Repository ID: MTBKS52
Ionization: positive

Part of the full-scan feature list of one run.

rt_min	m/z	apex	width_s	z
14.21	269.092	3.1e1	5	-
14.21	691.417	2.5e1	2	-
14.22	273.088	4.9e1	4	-
14.22	867.329	4.3e1	7	-
14.22	769.398	3.9e1	8	-
14.22	110.021	2.6e1	5	-
14.22	833.304	2.3e1	5	-
14.22	489.362	1.9e1	5	-
14.22	1094.166	1.5e1	2	-
14.23	815.412	5.2e1	5	1
14.23	764.382	4.7e1	4	-
14.23	807.403	4.2e1	8	-
14.23	759.541	3.0e1	5	-
14.23	505.363	2.9e1	5	-
14.23	869.319	2.6e1	4	-
14.23	727.430	1.4e1	5	-
14.24	1094.668	6.5e1	4	2
14.24	627.350	6.1e1	6	-
14.24	765.403	4.8e1	7	-
14.24	182.969	2.9e1	2	-
14.24	141.988	2.8e1	5	-
14.24	726.416	2.8e1	7	-
14.24	1438.974	2.0e1	4	1
14.24	703.408	1.8e1	4	-
14.24	725.417	1.7e1	5	-
14.25	667.402	5.3e1	6	-
14.25	765.391	5.0e1	4	1
14.25	707.403	4.8e1	8	-
14.25	269.181	3.1e1	8	-
14.25	1444.934	3.0e1	7	-
14.25	425.297	2.9e1	7	-
14.25	609.380	2.7e1	4	-
14.25	754.521	2.6e1	5	-
14.26	1250.680	5.2e1	6	-
14.26	764.400	5.2e1	7	-
14.26	649.413	3.9e1	9	1
14.26	624.336	3.4e1	6	2
14.26	569.342	1.9e1	5	-
14.26	849.322	1.6e1	5	-
14.26	847.302	1.5e1	5	-
14.26	1438.939	1.5e1	6	-
14.27	335.161	4.1e1	4	-
14.27	561.337	6.7e1	5	2
14.27	353.280	6.2e1	4	-
14.27	386.199	4.3e1	6	-
14.27	272.201	2.8e1	6	-
14.27	562.833	2.1e1	4	-
14.27	466.430	1.8e1	4	-
14.28	537.203	3.8e1	4	-
14.28	662.421	2.8e1	4	-
14.28	338.281	2.8e1	6	-
14.28	417.248	2.7e1	6	-
14.28	290.614	2.6e1	5	-
14.28	383.697	2.5e1	9	-
14.28	627.840	2.0e1	4	-
14.28	158.969	2.0e1	3	-
14.29	581.406	6.6e1	6	1
14.29	893.467	3.9e1	5	-
14.29	597.404	3.6e1	5	-
14.29	1252.689	2.4e1	7	-
14.29	616.827	2.2e1	3	-
14.29	632.422	2.1e1	4	-
14.29	1247.653	1.7e1	5	1
14.30	583.422	4.9e1	4	-
14.30	598.412	3.6e1	5	-
14.30	449.256	3.5e1	5	-
14.30	562.334	3.4e1	6	-
14.30	317.221	3.2e1	3	-
14.30	167.114	2.7e1	5	-
14.30	895.449	2.4e1	7	-
14.30	660.472	1.9e1	5	-
14.30	381.251	1.7e1	6	-
14.30	543.191	1.7e1	6	-
14.31	245.235	6.3e1	5	-
14.32	673.431	5.8e1	5	-
14.32	1021.474	4.6e1	4	-
14.32	894.468	2.8e1	6	-
14.32	383.264	5.5e1	6	-
14.32	573.399	5.4e1	4	1
14.32	619.446	2.1e1	4	-
14.32	655.417	2.0e1	4	-
14.32	631.418	2.0e1	3	-
14.34	1019.456	1.8e1	5	-
14.34	145.954	1.6e1	7	-
14.35	1022.483	3.5e1	5	-
14.35	182.970	3.1e1	5	-
14.35	186.983	2.8e1	3	-
14.35	521.233	2.0e1	7	-
14.36	543.198	3.0e1	4	-
14.36	988.523	1.8e1	4	-
14.37	502.225	4.1e1	3	-
14.38	182.968	3.2e1	4	-
14.38	145.959	2.3e1	6	-
14.38	511.736	3.2e1	6	-
14.38	269.100	3.1e1	7	2
14.38	948.533	2.2e1	8	-
14.38	417.257	1.9e1	6	-
14.39	506.267	5.8e1	20	-
14.39	537.195	5.5e1	8	-
14.40	158.969	1.5e1	6	-
